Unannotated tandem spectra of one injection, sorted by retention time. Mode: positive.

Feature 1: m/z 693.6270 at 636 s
147.1169 2
148.1197 2
161.1313 2
162.1356 2
369.3505 27
370.3547 85
371.3578 100
372.3619 40
676.5980 4
693.6255 60

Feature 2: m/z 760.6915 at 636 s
88.0783 7
88.1138 74
124.9978 3
184.0725 55
185.0754 3
695.5665 2
758.1713 6
760.6901 100

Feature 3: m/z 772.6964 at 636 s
55.0581 1
83.0870 3
100.1133 26
184.0749 4
233.2239 1
244.2240 1
314.2864 1
343.1935 42
344.1985 26
369.3483 7
370.3539 12
403.2175 3
404.2191 3
772.6960 100

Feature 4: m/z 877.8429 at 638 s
263.2359 4
313.2729 2
575.5027 51
576.5052 86
577.5177 43
578.5206 75
579.5331 50
580.5363 86
603.5331 54
604.5367 100
605.5491 2
606.5516 6
860.7776 7
874.9984 3

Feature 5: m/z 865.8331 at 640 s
537.4852 2
538.4890 3
551.5005 4
552.5062 5
563.5019 19
564.5065 36
565.5179 57
566.5228 100
577.5179 43
578.5220 83
579.5342 7
580.5339 14
591.5338 44
592.5371 93
594.5518 3
605.5483 10
606.5513 22
848.7770 5

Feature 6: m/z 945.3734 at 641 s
602.5062 1
607.8777 1
608.8404 1
608.8682 5
609.8671 5
609.8878 1
609.9064 1
610.8662 6
610.8985 2
611.8719 6
611.9071 1
612.8870 2
639.9053 1
640.9151 12
641.9077 3
641.9290 9
642.9041 3
642.9338 10
643.9213 4
643.9344 3
644.9508 3
645.9373 1
647.4951 1
647.5813 1
885.4899 1
933.7782 3
933.7955 4
945.3771 100

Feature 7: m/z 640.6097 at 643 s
135.1182 2
161.1319 2
243.2119 3
367.3380 5
369.3521 100
640.6097 33

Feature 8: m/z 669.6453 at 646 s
147.1167 2
148.1200 2
369.3520 23
370.3549 73
371.3585 100
372.3624 42

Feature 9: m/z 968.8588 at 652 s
116.1428 2
261.2226 1
287.2344 1
579.5435 19
580.5364 21
597.4802 5
597.5202 1
599.4949 2
619.5578 1
621.5666 1
623.5820 1
647.5956 6
653.5331 1
669.5788 3
671.5891 5
671.6124 2
673.6119 7
675.6327 1
695.5994 2
866.8025 7
866.8345 2
867.8226 45
867.8853 2
951.8259 5
951.8660 4
968.8555 100

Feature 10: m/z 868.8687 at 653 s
253.2530 3
254.2562 2
579.5331 53
580.5362 98
581.5385 100
866.0500 3

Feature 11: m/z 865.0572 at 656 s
536.5105 2
551.4947 2
561.5156 3
561.5353 3
562.5301 27
563.5331 45
564.5428 67
565.5479 100
566.5579 75
567.5602 77
575.5034 2
576.5112 5
577.5212 11
578.5178 7
579.5265 10
589.5407 2
589.5612 4
590.5570 48
591.5623 61
592.5620 4
593.5807 2
603.5397 4
604.5347 17
605.5428 18
607.5558 3
847.8010 39
862.0866 2

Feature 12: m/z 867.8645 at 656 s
579.5331 72
580.5367 100

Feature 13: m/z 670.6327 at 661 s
147.1142 2
149.1302 2
161.1310 3
162.1332 2
369.3506 37
370.3547 100
371.3583 64
523.4639 2
670.6389 59

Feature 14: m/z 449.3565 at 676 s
59.0627 100
88.1127 8
102.1290 10
151.0275 2
364.1158 4
389.0959 3
389.2025 3
389.2623 2

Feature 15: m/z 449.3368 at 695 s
59.0626 41
88.1132 2
102.1293 4
284.9635 1
286.2412 1
350.3414 2
387.0852 2
388.9787 1
389.2455 1
407.2341 1
414.2904 1
449.3421 100

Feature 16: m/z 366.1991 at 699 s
88.1133 59
201.0464 13
204.0556 2
279.0929 100
331.2598 2
349.2286 2
349.2949 3
366.1987 32

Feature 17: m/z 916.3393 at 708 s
610.8717 3
611.8776 37
612.8836 34
613.8907 11
614.8924 1
916.3378 100

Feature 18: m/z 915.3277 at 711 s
609.8660 2
610.8705 31
611.8771 32
612.8833 20
613.8901 7
614.8917 1
915.3323 100

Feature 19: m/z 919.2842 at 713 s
612.8867 4
613.8910 54
614.8940 100
615.8986 6

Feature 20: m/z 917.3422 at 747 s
611.8782 4
612.8832 51
613.8896 26
614.8954 2
917.3433 100

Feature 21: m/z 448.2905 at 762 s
88.1133 100
100.1135 5
102.1284 39
107.9669 3
149.0212 26
150.0288 5
167.0326 3
285.2411 6
327.9480 8
327.9652 2
343.9559 5
349.1885 5
362.9862 4
365.2176 2
366.1028 6
367.3394 4
370.9188 6
378.9143 16
387.9095 5
387.9386 4
387.9622 5
387.9859 6
388.0123 2
388.0596 2
413.2918 38
413.3221 3
413.3401 3
431.2229 5
431.3079 12

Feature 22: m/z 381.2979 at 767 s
88.1137 7
102.1282 11
103.1309 5
105.0300 2
191.1035 1
195.1283 1
196.1210 2
217.0216 1
217.0813 2
218.9517 2
238.1437 1
238.9229 1
252.0511 1
255.0192 1
260.9577 4
269.0316 2
279.0938 3
280.0978 6
280.1359 1
280.1632 1
294.1457 2
298.1350 1
299.0114 1
299.1518 1
302.9156 1
320.9278 2
320.9502 3
321.0222 2
321.1678 1
321.1950 1
339.1608 2
362.9934 2
363.1967 1
363.2171 1
364.3134 2
381.2975 100

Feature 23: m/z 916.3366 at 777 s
610.8724 2
611.8776 34
612.8832 31
613.8900 11
614.8861 1
916.3393 100

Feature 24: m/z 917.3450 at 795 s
611.8765 4
612.8823 52
613.8882 28
614.8939 2
917.3434 100

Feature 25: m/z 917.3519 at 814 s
611.8764 3
612.8842 46
613.8900 25
614.8925 2
917.3420 100

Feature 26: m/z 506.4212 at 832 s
88.1129 33
102.1286 7
116.1434 100
506.4207 70

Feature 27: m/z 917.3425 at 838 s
611.8773 4
612.8843 56
613.8900 33
614.8939 3
917.3437 100

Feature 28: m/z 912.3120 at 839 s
606.8516 2
607.8535 17
608.8578 18
609.8640 18
610.8710 12
611.8781 9
612.8848 6
613.8890 2
912.3109 100

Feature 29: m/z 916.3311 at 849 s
610.8681 3
611.8777 32
612.8840 29
613.8900 10
614.8903 2
812.1125 1
821.4702 1
916.3359 100

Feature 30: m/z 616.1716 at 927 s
88.1147 1
102.1287 1
511.9234 1
557.1625 12
565.3450 1
572.1882 1
616.1749 100

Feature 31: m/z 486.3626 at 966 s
59.0632 8
88.1130 100
102.1301 5
132.1365 4
269.0981 5
365.9977 4
366.1457 6
399.2353 3
399.2517 8
425.9912 3
469.4052 4

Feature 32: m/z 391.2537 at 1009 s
71.0875 3
113.1330 2
149.0233 100
167.0339 13
261.1486 2
279.1591 7

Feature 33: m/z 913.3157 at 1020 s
607.8533 2
608.8600 19
609.8655 20
610.8725 19
611.8784 13
612.8843 7
613.8869 3
910.3893 1
913.3190 100

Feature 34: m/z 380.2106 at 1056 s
60.0831 3
88.1135 15
102.1279 100
133.0851 2
195.1227 17
201.0457 6
251.0460 3
259.9374 24
260.9620 3
279.0926 60
285.9428 4
297.1658 3
301.8702 2
319.8829 6
319.9993 6
320.0554 3
363.3112 16
380.2133 63

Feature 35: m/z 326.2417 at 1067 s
84.0811 2
88.1131 100
89.1172 6
102.1281 3
107.9672 4
171.1167 3
175.1341 4
238.1524 5
239.1464 8
242.1867 3
265.9549 9
265.9864 2
266.1523 4
309.2254 19
326.2442 99

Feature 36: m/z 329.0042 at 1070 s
59.0659 3
80.9729 4
88.1116 5
98.9849 98
102.1295 6
128.9557 4
162.9308 3
164.9228 3
174.9921 37
176.9863 18
181.0530 5
183.0778 7
242.1496 5
243.9453 4
250.9998 17
252.9944 32
268.8965 5
268.9205 5
268.9368 2
270.1434 4
271.0790 3
294.2087 5
312.1486 4
329.0055 100

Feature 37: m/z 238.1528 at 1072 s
84.0829 7
88.1122 100
89.1160 3
112.0502 3
136.9213 3
137.0339 2
154.0957 3
155.0818 3
155.1211 3
179.1621 2
196.1084 6
196.1453 10
221.1562 5
238.1557 34

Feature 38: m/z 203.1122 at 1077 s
82.9994 100
101.0090 79
101.9643 2
111.0035 3
125.0467 3
143.0185 17
143.0554 90
161.0663 6
168.1114 3
186.1155 6
203.1128 33

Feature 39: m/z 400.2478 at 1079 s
74.0990 2
88.1130 100
174.9397 3
219.9249 6
256.9654 8
257.9677 3
279.9288 6
280.0017 3
319.9995 3
338.9649 2
339.0009 3
339.9673 18
339.9899 5
400.2465 41

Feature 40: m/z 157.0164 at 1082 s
54.9910 22
55.0579 3
56.0544 10
56.9666 3
57.0479 16
71.9527 6
71.9613 5
73.0447 3
74.0591 3
91.0577 15
96.9577 10
96.9982 24
97.0791 7
98.0561 10
98.9747 100
99.0146 11
99.0568 8
99.0951 10
111.0781 15
115.0508 7
115.0613 6
115.0862 42
129.0705 5
139.0081 2
157.0195 18

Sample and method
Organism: Rattus norvegicus
Material: plasma
Sex: Male
Strain: low capacity runner (LCR)
Time: 126 week of age
Treatment: untrained control
Method: RP LC-QTOF
Dataset: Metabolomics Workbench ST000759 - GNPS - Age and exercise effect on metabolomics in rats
